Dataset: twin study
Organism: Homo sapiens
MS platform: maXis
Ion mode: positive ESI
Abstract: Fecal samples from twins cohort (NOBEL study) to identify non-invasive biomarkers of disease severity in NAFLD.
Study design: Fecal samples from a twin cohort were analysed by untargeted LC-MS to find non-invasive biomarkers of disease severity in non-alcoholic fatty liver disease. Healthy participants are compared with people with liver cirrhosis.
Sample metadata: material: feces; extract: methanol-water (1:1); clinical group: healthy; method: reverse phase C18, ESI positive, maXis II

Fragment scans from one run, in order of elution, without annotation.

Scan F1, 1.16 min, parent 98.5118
**STRONG (> 15 %)** 98.058 98.978

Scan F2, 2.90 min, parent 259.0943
**STRONG (> 15 %)** 194.162 259.096
**WEAK (≤ 15 %)** 101.009 135.001 158.026 163.930 175.017 188.987 213.031 218.035 237.086

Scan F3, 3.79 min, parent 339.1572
**STRONG (> 15 %)** 222.100 339.161
**WEAK (≤ 15 %)** 111.042 128.062 129.037 166.061 169.075 182.073 191.073 191.087 193.075 194.084 195.093 207.081 221.106 232.932 243.055 279.092 291.160 293.174 297.026 298.020 320.188 320.219 320.251 321.672 331.076 337.101

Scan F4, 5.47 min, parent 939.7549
**STRONG (> 15 %)** 339.220 340.223 357.232 375.234 639.487 640.482
**WEAK (≤ 15 %)** 209.054 229.058 255.059 284.066 290.137 321.215 338.073 342.225 343.208 345.237 358.232 358.255 359.248 376.240 381.256 497.249 582.359 634.739 639.365 641.500 642.486 643.516

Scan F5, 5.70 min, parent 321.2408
**STRONG (> 15 %)** 305.285 321.242
**WEAK (≤ 15 %)** 83.051 93.071 97.099 114.059 115.893 120.981 124.120 139.006 161.135 162.994 163.156 173.144 202.020 204.179 231.214 257.128 287.267 313.110

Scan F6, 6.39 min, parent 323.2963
**STRONG (> 15 %)** 323.299
**WEAK (≤ 15 %)** 82.039 83.084 85.065 91.037 93.962 97.103 119.086 121.103 127.993 135.119 140.988 144.037 147.123 149.131 154.096 156.977 189.162 193.056 209.080 279.266 287.274 301.129 302.003 305.277

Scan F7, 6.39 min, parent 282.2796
**STRONG (> 15 %)** 83.088 97.066 97.098 98.106 99.113 100.077 107.091 109.103 111.113 114.090 119.083 125.134 142.119 142.156 163.155 165.993 170.160 184.093 184.170 191.187 205.081 247.246 260.910 265.259 266.259

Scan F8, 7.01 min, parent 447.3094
**STRONG (> 15 %)** 447.310
**WEAK (≤ 15 %)** 83.008 111.087 191.105 193.079 213.102 232.211 251.878 267.116 277.099 357.224 387.287 402.314 420.963 429.338 432.353

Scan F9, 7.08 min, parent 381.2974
**STRONG (> 15 %)** 163.095 183.030 339.186 379.199 379.280 381.301
**WEAK (≤ 15 %)** 81.071 88.053 121.065 125.019 137.055 137.096 140.983 149.131 152.983 154.969 155.988 163.142 165.071 185.853 189.008 203.017 213.163 223.100 231.038 239.063 245.232 301.256

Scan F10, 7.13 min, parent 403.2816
**STRONG (> 15 %)** 401.269 403.285
**WEAK (≤ 15 %)** 83.017 96.087 135.975 139.110 141.983 147.079 187.999 197.127 215.122 239.216 241.141 255.117 283.113 329.159 331.108 347.253 366.337 379.044 401.236

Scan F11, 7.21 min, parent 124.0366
**STRONG (> 15 %)** 99.006 115.965 115.978 124.036

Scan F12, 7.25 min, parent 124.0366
**STRONG (> 15 %)** 94.025 116.966 124.036

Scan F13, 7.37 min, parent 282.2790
**STRONG (> 15 %)** 81.072 95.085 264.139 282.281
**WEAK (≤ 15 %)** 79.054 82.067 93.068 95.043 96.079 97.099 109.098 111.131 115.076 123.106 141.056 151.080 177.163 184.161 189.161 202.891 221.120 222.221 227.202 236.137 236.883 237.071 247.236 249.258

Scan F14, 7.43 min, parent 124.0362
**STRONG (> 15 %)** 83.059 88.003

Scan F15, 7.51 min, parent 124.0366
**STRONG (> 15 %)** 124.036
**WEAK (≤ 15 %)** 101.950

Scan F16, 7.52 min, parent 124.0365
**STRONG (> 15 %)** 124.039 124.086
**WEAK (≤ 15 %)** 123.085

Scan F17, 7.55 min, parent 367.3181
**STRONG (> 15 %)** 367.320
**WEAK (≤ 15 %)** 81.070 107.084 119.082 148.119 161.150 196.115 210.085 231.166 248.244 251.240 291.310 348.223 349.141 365.195 365.304

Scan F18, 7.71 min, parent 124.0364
**STRONG (> 15 %)** 82.057 88.003 93.955 95.084 107.063 124.033

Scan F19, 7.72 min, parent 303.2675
**STRONG (> 15 %)** 303.269
**WEAK (≤ 15 %)** 81.037 93.065 95.051 107.045 107.085 116.058 121.101 135.084 145.076 149.097 151.147 161.079 168.108 175.158 177.129 215.181 226.148 232.872 242.890 258.188 262.214 287.117

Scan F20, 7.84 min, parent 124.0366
**STRONG (> 15 %)** 83.065 124.037

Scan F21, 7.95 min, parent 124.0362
**STRONG (> 15 %)** 83.061 124.038

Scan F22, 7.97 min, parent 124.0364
**STRONG (> 15 %)** 124.085
**WEAK (≤ 15 %)** 123.035 123.093 124.040 124.058

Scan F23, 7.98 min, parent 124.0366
**STRONG (> 15 %)** 124.036
**WEAK (≤ 15 %)** 97.005

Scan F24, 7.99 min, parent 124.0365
**STRONG (> 15 %)** 124.039 124.085
**WEAK (≤ 15 %)** 122.914 123.091

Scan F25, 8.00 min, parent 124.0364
**STRONG (> 15 %)** 124.036
**WEAK (≤ 15 %)** 83.060

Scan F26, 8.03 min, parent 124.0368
**STRONG (> 15 %)** 83.061 124.037

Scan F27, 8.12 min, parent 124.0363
**STRONG (> 15 %)** 95.088 97.063 107.058 112.039 124.040

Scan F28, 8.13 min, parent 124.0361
**STRONG (> 15 %)** 124.086
**WEAK (≤ 15 %)** 123.055 123.091 124.033

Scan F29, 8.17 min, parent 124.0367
**STRONG (> 15 %)** 83.062 124.038

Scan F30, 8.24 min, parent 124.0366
**STRONG (> 15 %)** 83.060 108.070 124.036

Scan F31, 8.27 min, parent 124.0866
**STRONG (> 15 %)** 83.059 124.087

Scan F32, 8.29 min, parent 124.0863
**STRONG (> 15 %)** 124.037 124.087
**WEAK (≤ 15 %)** 123.072 123.090 123.110

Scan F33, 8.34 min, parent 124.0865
**STRONG (> 15 %)** 124.086
**WEAK (≤ 15 %)** 106.064

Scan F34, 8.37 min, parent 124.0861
**STRONG (> 15 %)** 124.087
**WEAK (≤ 15 %)** 107.060

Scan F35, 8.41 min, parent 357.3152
**STRONG (> 15 %)** 357.317
**WEAK (≤ 15 %)** 79.055 83.085 91.058 107.046 113.031 116.061 119.057 125.130 131.048 133.065 135.107 145.061 147.074 151.109 183.142 209.079 273.262 284.121 300.149 354.895 355.135 355.312

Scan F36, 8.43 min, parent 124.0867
**STRONG (> 15 %)** 124.088
**WEAK (≤ 15 %)** 83.063

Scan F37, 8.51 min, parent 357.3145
**STRONG (> 15 %)** 355.308 357.314
**WEAK (≤ 15 %)** 119.047 121.063 143.061 158.082 171.090

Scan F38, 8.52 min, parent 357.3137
**STRONG (> 15 %)** 355.310 357.314
**WEAK (≤ 15 %)** 158.083 171.093

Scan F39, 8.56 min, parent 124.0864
**STRONG (> 15 %)** 124.088
**WEAK (≤ 15 %)** 79.056

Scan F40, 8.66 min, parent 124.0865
**STRONG (> 15 %)** 124.086
**WEAK (≤ 15 %)** 123.091 124.037 124.210

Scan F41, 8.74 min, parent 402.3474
**STRONG (> 15 %)** 177.090 402.348
**WEAK (≤ 15 %)** 75.040 81.021 81.068 83.087 108.070 109.065 121.063 123.120 124.091 125.130 136.050 137.057 138.066 139.058 141.163 150.066 163.074 164.085 178.095 192.110 227.150 247.165 332.260 361.164 387.744 400.365

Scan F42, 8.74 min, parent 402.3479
**STRONG (> 15 %)** 402.349
**WEAK (≤ 15 %)** 81.070 82.070 95.052 121.013 125.087 131.082 135.117 136.051 137.059 137.136 138.066 145.109 147.083 150.064 160.134 163.074 177.090 178.092 205.121 276.212 317.189 335.146 367.172 387.318 400.217 400.318 400.357

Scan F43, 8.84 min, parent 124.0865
**STRONG (> 15 %)** 124.086
**WEAK (≤ 15 %)** 105.044

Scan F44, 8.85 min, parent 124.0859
**STRONG (> 15 %)** 124.086
**WEAK (≤ 15 %)** 83.024

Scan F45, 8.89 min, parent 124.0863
**STRONG (> 15 %)** 124.086
**WEAK (≤ 15 %)** 83.067

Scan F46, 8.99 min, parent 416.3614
**STRONG (> 15 %)** 123.079 150.064 151.074 191.105 416.364
**WEAK (≤ 15 %)** 83.085 122.069 135.079 145.101 152.078 163.070 163.112 164.078 165.080 176.083 177.092 205.120

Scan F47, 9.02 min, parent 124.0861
**STRONG (> 15 %)** 124.086
**WEAK (≤ 15 %)** 107.062

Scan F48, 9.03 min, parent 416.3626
**STRONG (> 15 %)** 151.075 416.362
**WEAK (≤ 15 %)** 95.085 123.081 150.066 152.079 177.090 191.105 192.108 205.119

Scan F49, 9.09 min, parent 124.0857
**STRONG (> 15 %)** 124.085
**WEAK (≤ 15 %)** 83.060 95.053

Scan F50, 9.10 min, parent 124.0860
**STRONG (> 15 %)** 124.085
**WEAK (≤ 15 %)** 123.079 123.095 124.036

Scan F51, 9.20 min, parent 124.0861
**STRONG (> 15 %)** 124.036 124.086
